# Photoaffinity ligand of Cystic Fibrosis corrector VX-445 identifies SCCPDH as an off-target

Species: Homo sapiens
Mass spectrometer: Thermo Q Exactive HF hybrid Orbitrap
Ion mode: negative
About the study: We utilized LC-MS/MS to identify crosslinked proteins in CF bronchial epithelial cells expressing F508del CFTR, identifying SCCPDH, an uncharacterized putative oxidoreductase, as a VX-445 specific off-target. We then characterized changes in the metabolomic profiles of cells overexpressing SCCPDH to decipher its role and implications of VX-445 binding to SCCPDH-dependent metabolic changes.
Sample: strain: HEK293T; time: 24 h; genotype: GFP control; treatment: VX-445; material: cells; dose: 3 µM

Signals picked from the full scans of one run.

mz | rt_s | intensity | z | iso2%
518.070 | 500 | 9.1e4 | - | -
308.099 | 500 | 6.0e4 | - | -
193.035 | 500 | 5.1e4 | - | -
368.999 | 500 | 3.4e4 | - | -
168.990 | 500 | 3.1e4 | - | -
216.036 | 500 | 2.8e4 | - | -
136.964 | 500 | 2.7e4 | - | -
413.025 | 500 | 2.4e4 | - | -
527.123 | 501 | 8.4e4 | - | -
86.516 | 501 | 5.8e4 | - | -
117.928 | 501 | 4.2e4 | - | -
201.135 | 501 | 3.8e4 | - | -
550.131 | 501 | 3.3e4 | - | -
86.516 | 501 | 3.0e4 | - | -
99.009 | 501 | 2.9e4 | - | -
111.008 | 501 | 2.5e4 | - | -
179.061 | 501 | 2.1e4 | - | -
347.053 | 501 | 1.9e5 | - | -
715.102 | 501 | 1.0e5 | 1 | -
229.083 | 501 | 9.1e4 | - | -
273.979 | 501 | 5.3e4 | - | -
185.056 | 501 | 5.2e4 | - | -
261.003 | 501 | 4.2e4 | - | -
466.014 | 501 | 3.7e4 | - | -
419.187 | 501 | 3.6e4 | - | -
381.019 | 501 | 2.8e4 | - | -
128.996 | 501 | 2.3e4 | - | -
293.081 | 501 | 1.8e5 | 1 | -
424.032 | 501 | 3.6e4 | - | -
476.014 | 501 | 2.4e4 | - | -
303.055 | 501 | 2.4e4 | - | -
225.071 | 501 | 2.3e4 | - | -
286.996 | 501 | 2.2e4 | - | -
211.001 | 501 | 2.2e4 | - | -
229.012 | 502 | 1.9e5 | - | -
106.041 | 502 | 1.6e5 | - | -
275.089 | 502 | 1.5e5 | - | -
195.051 | 502 | 5.6e4 | - | -
482.031 | 502 | 5.3e4 | - | -
225.069 | 502 | 4.7e4 | - | -
220.988 | 502 | 4.3e4 | - | -
276.992 | 502 | 2.1e4 | - | -
444.033 | 502 | 1.2e5 | 1 | -
146.045 | 502 | 1.2e5 | - | -
445.981 | 502 | 9.6e4 | 1 | -
409.067 | 502 | 4.5e4 | - | -
146.938 | 502 | 3.7e4 | - | -
216.099 | 502 | 3.2e4 | - | -
640.145 | 502 | 2.7e4 | - | -
415.047 | 502 | 3.3e4 | - | -
688.173 | 502 | 2.9e4 | - | -
174.955 | 503 | 1.3e5 | - | -
233.078 | 503 | 8.5e4 | - | -
387.115 | 503 | 2.9e4 | - | -
630.114 | 503 | 2.3e4 | - | -
116.928 | 503 | 1.8e5 | - | -
168.042 | 503 | 6.3e4 | - | -
670.093 | 504 | 1.1e5 | 1 | -
495.043 | 504 | 2.8e4 | - | -
529.122 | 505 | 2.7e4 | - | -
692.075 | 505 | 3.2e4 | 1 | -
422.954 | 505 | 3.0e4 | - | -
647.066 | 506 | 6.0e4 | 1 | 13
236.023 | 507 | 1.1e5 | - | -
88.040 | 507 | 5.6e4 | - | -
106.041 | 507 | 5.3e4 | - | -
391.016 | 507 | 5.2e4 | 1 | -
506.095 | 508 | 2.8e4 | - | -
96.970 | 509 | 1.2e5 | - | -
229.067 | 509 | 3.1e4 | 1 | -
122.984 | 510 | 2.3e4 | - | -
91.030 | 511 | 2.2e4 | - | -
176.935 | 512 | 1.3e5 | - | -
421.006 | 512 | 1.6e5 | 1 | -
280.036 | 513 | 8.1e4 | - | -
378.013 | 513 | 4.4e4 | - | -
595.949 | 513 | 3.4e4 | - | -
497.972 | 513 | 2.7e4 | - | -
196.894 | 513 | 1.2e5 | - | -
444.033 | 513 | 6.6e4 | - | -
693.927 | 513 | 3.5e4 | - | -
134.864 | 513 | 4.9e4 | - | -
134.865 | 513 | 3.1e4 | - | -
136.862 | 514 | 2.4e4 | - | -
573.967 | 514 | 1.0e5 | - | -
475.990 | 514 | 9.9e4 | 1 | -
769.922 | 514 | 3.5e4 | - | -
791.905 | 514 | 2.9e4 | - | -
542.010 | 514 | 2.3e4 | - | -
178.884 | 515 | 5.0e4 | - | -
196.894 | 515 | 1.7e5 | - | -
542.797 | 515 | 2.5e4 | - | -
196.950 | 515 | 4.2e4 | - | -
608.837 | 516 | 6.7e4 | - | -
294.928 | 516 | 3.2e4 | - | -
197.895 | 516 | 2.4e4 | - | -
168.042 | 516 | 2.0e5 | - | -
196.894 | 516 | 1.8e5 | - | -
488.878 | 516 | 1.7e5 | - | -
586.855 | 516 | 6.8e4 | - | -
